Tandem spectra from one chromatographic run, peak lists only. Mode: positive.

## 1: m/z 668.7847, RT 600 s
m/e|RA
117.095|7
157.125|4
175.137|7
313.200|4
380.244|4
389.253|9
391.232|5
409.268|5
410.259|5
438.287|5
439.279|7
447.294|12
449.273|5
467.309|4
468.302|7
497.322|5
505.334|9
526.341|4
563.377|8
621.417|9
623.398|5
668.785|100

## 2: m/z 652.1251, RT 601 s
m/e|RA
99.085|18
115.079|22
117.095|56
157.126|25
175.137|36
347.208|20
389.255|42
405.249|29
409.271|23
419.267|18
447.295|49
463.292|22
504.334|18
505.337|39
563.378|37
579.372|20
621.421|37
637.416|26
648.772|74
649.104|100
649.440|54
649.773|23

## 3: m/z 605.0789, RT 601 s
m/e|RA
117.095|4
175.138|2
233.179|2
331.209|2
375.241|4
380.248|2
389.254|5
390.255|2
402.263|2
431.282|4
433.280|4
447.296|7
460.303|3
489.328|2
491.323|3
505.335|4
518.350|2
549.366|4
563.380|4
564.384|2
603.412|3
605.078|100

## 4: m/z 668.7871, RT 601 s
m/e|RA
117.095|12
175.137|6
380.249|6
381.240|5
389.254|10
391.233|5
409.269|6
410.261|7
438.291|5
439.282|7
447.295|13
449.275|5
468.302|9
497.322|6
505.335|10
507.316|4
526.345|4
563.379|10
565.357|5
621.417|8
623.400|6
668.787|100

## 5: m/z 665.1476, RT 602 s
m/e|RA
117.095|50
175.137|32
380.250|18
381.238|20
389.254|46
409.270|22
410.261|25
439.281|24
447.295|50
449.277|22
468.302|25
505.337|38
507.314|22
563.378|32
565.359|20
621.418|34
623.401|29
662.774|73
662.952|30
663.108|86
663.202|41
663.445|100

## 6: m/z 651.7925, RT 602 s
m/e|RA
99.085|30
117.095|69
157.127|34
175.138|53
388.249|32
389.255|71
405.251|45
409.272|30
417.270|37
446.291|35
447.296|100
463.291|50
475.312|32
505.339|69
521.334|33
563.381|62
579.374|32
621.422|55
637.418|41
648.773|60
649.109|53
649.440|48

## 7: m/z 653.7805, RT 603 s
m/e|RA
117.096|5
175.137|4
347.207|3
380.249|3
388.247|3
389.256|7
405.248|4
409.272|3
417.269|3
446.291|4
447.297|8
463.293|4
475.310|4
504.330|3
505.338|8
563.382|5
579.376|3
621.423|5
637.416|4
651.945|5
652.199|7
653.780|100

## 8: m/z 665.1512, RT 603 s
m/e|RA
117.095|36
175.137|29
177.116|15
233.180|16
389.256|25
391.236|16
409.272|17
410.263|20
439.283|17
447.296|41
449.276|17
468.303|28
497.324|17
505.340|36
563.380|27
621.422|30
623.401|20
662.777|78
662.953|25
663.113|100
663.206|31
663.449|92

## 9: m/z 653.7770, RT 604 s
m/e|RA
117.095|6
175.137|4
388.246|4
389.254|7
405.248|4
409.271|3
417.268|4
438.292|3
446.291|5
447.297|9
463.291|5
475.310|4
504.331|4
505.337|7
521.332|3
563.378|6
579.376|3
621.420|5
637.416|5
651.944|4
652.195|6
653.777|100

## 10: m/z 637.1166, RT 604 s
m/e|RA
117.095|73
175.137|60
361.223|49
389.253|73
395.259|39
419.265|67
424.278|38
447.296|100
453.299|44
477.307|57
482.318|38
505.337|85
535.346|43
563.381|76
593.392|47
621.419|64
634.097|100
634.429|86
634.765|53
634.919|67
635.169|89
635.421|84

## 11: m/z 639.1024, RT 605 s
m/e|RA
117.096|6
175.137|4
313.201|2
361.222|3
366.235|2
389.256|7
395.254|3
409.272|4
419.266|5
424.279|3
438.294|4
447.296|8
453.298|3
477.306|4
482.317|3
482.820|3
505.338|7
535.347|3
563.382|6
593.389|3
621.418|6
639.103|100

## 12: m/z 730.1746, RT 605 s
m/e|RA
99.085|33
115.080|39
117.096|96
133.091|42
157.127|37
175.137|71
186.129|27
233.178|37
349.185|32
389.250|46
418.259|28
447.294|72
476.302|28
505.332|67
563.376|51
621.418|52
679.462|50
697.437|28
726.482|81
726.821|99
727.155|100
727.485|77

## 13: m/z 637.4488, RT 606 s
m/e|RA
117.095|77
175.137|57
361.223|49
380.249|34
389.253|81
395.254|39
409.268|35
419.262|61
424.277|44
447.294|100
453.297|41
477.303|52
505.335|96
535.347|51
563.379|77
593.388|53
621.421|74
634.095|39
634.427|54
634.915|51
635.167|70
635.423|59

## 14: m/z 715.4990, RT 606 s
m/e|RA
87.048|18
99.084|26
115.079|24
117.095|68
133.090|25
157.127|36
175.137|47
233.179|34
389.253|27
433.278|18
447.294|44
491.321|19
505.336|30
563.377|28
621.419|35
679.459|34
711.448|26
711.803|37
712.144|90
712.480|100
712.812|46
713.149|25

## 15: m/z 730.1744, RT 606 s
m/e|RA
99.084|36
115.080|33
117.096|85
133.090|37
157.126|41
175.137|75
186.128|26
233.178|35
349.184|35
389.248|44
447.292|73
476.299|32
505.332|69
563.374|65
621.416|69
639.396|28
679.462|59
697.435|32
726.481|81
726.816|100
727.151|80
727.486|53

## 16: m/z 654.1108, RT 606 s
m/e|RA
117.095|8
175.137|6
380.249|5
388.246|6
389.253|8
405.249|6
409.273|6
417.268|6
446.289|8
447.295|12
463.290|6
475.309|6
504.329|5
505.335|11
521.329|5
563.377|9
621.421|8
637.414|5
651.944|9
652.193|13
652.442|10
654.111|100

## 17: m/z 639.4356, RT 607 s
m/e|RA
117.094|8
175.137|5
331.213|4
361.222|6
380.252|4
389.252|11
395.254|6
409.268|4
419.265|7
424.273|7
438.289|5
447.293|11
453.296|8
477.306|5
482.317|5
505.335|10
511.337|4
535.347|4
563.378|8
593.387|5
621.419|8
639.435|100

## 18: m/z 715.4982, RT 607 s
m/e|RA
99.085|49
115.080|34
117.095|92
133.090|40
157.126|48
175.137|88
233.179|43
389.254|49
438.290|32
447.295|79
454.285|37
483.308|34
505.338|64
563.378|65
621.420|58
653.408|35
679.463|54
711.453|42
711.804|68
712.143|100
712.477|100
712.815|44

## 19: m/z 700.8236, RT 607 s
m/e|RA
99.085|19
115.080|18
117.095|52
133.090|26
157.127|24
175.137|42
233.179|24
389.254|25
432.274|19
447.294|34
490.315|21
505.335|26
519.336|20
563.378|31
621.422|27
667.426|17
679.460|28
697.126|22
697.467|77
697.802|100
698.137|52
698.469|35

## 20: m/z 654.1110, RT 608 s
m/e|RA
117.096|10
175.137|7
388.246|7
389.253|10
405.248|8
409.269|5
417.269|5
438.289|8
446.288|8
447.294|15
463.290|6
475.309|6
504.328|6
505.339|11
521.329|5
563.376|10
621.419|10
637.416|6
651.943|13
652.193|18
652.445|14
654.111|100

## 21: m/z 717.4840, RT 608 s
m/e|RA
117.095|9
133.090|4
157.126|5
175.137|7
363.202|4
367.222|4
389.253|9
409.269|5
425.265|5
438.290|5
447.294|11
454.285|5
483.307|5
505.336|9
512.328|5
541.347|5
563.377|8
621.421|7
653.411|5
679.460|9
711.450|6
717.486|100

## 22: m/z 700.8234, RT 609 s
m/e|RA
117.095|100
133.090|43
157.126|39
175.137|65
233.179|42
389.252|51
403.249|35
432.273|37
447.294|65
461.291|36
490.315|44
505.335|63
519.338|35
563.379|57
609.382|37
621.421|62
667.428|37
679.462|62
697.132|54
697.468|93
697.801|100
698.136|64

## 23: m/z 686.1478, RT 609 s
m/e|RA
115.080|14
117.095|31
157.126|16
175.137|26
233.179|17
389.252|15
391.232|15
447.295|27
468.306|14
505.337|20
563.378|19
593.388|14
621.421|20
651.430|14
679.461|19
682.451|17
682.701|19
682.793|69
682.949|14
683.128|100
683.462|70
683.797|32

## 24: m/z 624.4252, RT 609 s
m/e|RA
117.096|5
175.137|4
313.203|3
373.242|2
375.237|4
380.250|2
389.254|6
402.262|3
409.269|2
431.283|5
433.281|5
438.292|3
447.295|6
460.305|3
489.323|3
491.321|4
505.338|6
549.362|3
563.378|5
607.406|5
621.421|7
624.425|100

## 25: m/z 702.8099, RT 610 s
m/e|RA
99.085|4
117.095|8
133.090|5
151.090|4
175.137|5
389.253|9
403.253|5
409.268|4
432.272|7
447.295|10
461.293|6
490.314|7
505.338|7
519.335|5
563.381|8
621.419|8
667.428|4
679.463|8
699.471|4
699.726|7
699.975|6
702.810|100

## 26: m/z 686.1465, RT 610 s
m/e|RA
99.084|35
117.095|78
157.126|41
175.137|52
233.179|35
389.254|49
391.233|33
447.296|59
449.276|38
468.303|33
505.335|54
507.316|35
563.379|45
565.361|32
621.419|50
623.405|33
679.461|59
681.441|40
682.452|48
682.791|79
683.128|100
683.462|71

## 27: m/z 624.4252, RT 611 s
m/e|RA
117.095|3
175.136|2
313.201|2
373.240|3
375.238|3
389.254|5
402.261|3
409.269|3
431.283|4
433.278|4
438.292|3
447.295|7
448.297|2
460.304|3
489.324|3
491.321|4
505.337|5
549.362|3
563.379|5
607.406|4
621.420|6
624.426|100

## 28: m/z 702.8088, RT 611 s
m/e|RA
117.095|8
175.138|5
377.219|5
389.253|8
403.252|6
409.270|5
432.274|5
438.291|6
447.295|10
461.292|7
490.314|6
505.337|8
519.336|5
548.355|5
563.377|8
621.418|8
667.427|5
679.464|7
699.473|5
699.722|7
699.978|6
702.810|100

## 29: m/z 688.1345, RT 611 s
m/e|RA
117.095|9
175.137|7
233.178|4
381.239|4
389.255|8
391.233|4
409.268|5
410.260|6
438.289|4
439.280|6
447.295|10
468.301|6
497.324|5
505.338|8
507.317|4
526.344|4
563.377|7
621.419|6
623.402|4
679.460|7
681.441|5
688.134|100

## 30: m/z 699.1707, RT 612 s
m/e|RA
99.085|24
117.096|39
133.090|20
175.137|39
389.254|31
403.251|23
409.270|23
432.272|25
447.295|39
461.293|23
490.314|23
505.336|36
519.335|21
563.380|28
621.421|34
667.425|20
673.126|27
673.454|22
679.462|33
696.797|92
697.130|100
697.467|86

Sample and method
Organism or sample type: Mus musculus
MS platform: impact
Sample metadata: treatment: uninfected control; method: LC-MS C18 positive ESI, maXis Impact; time: day 21 post-infection; extract: 50% methanol; health: healthy; infection phase: post; material: feces; latitude and longitude as deposited: 32.84 N, 117.26 W
Keywords: Chagas, fecal, Trypanosoma cruzi
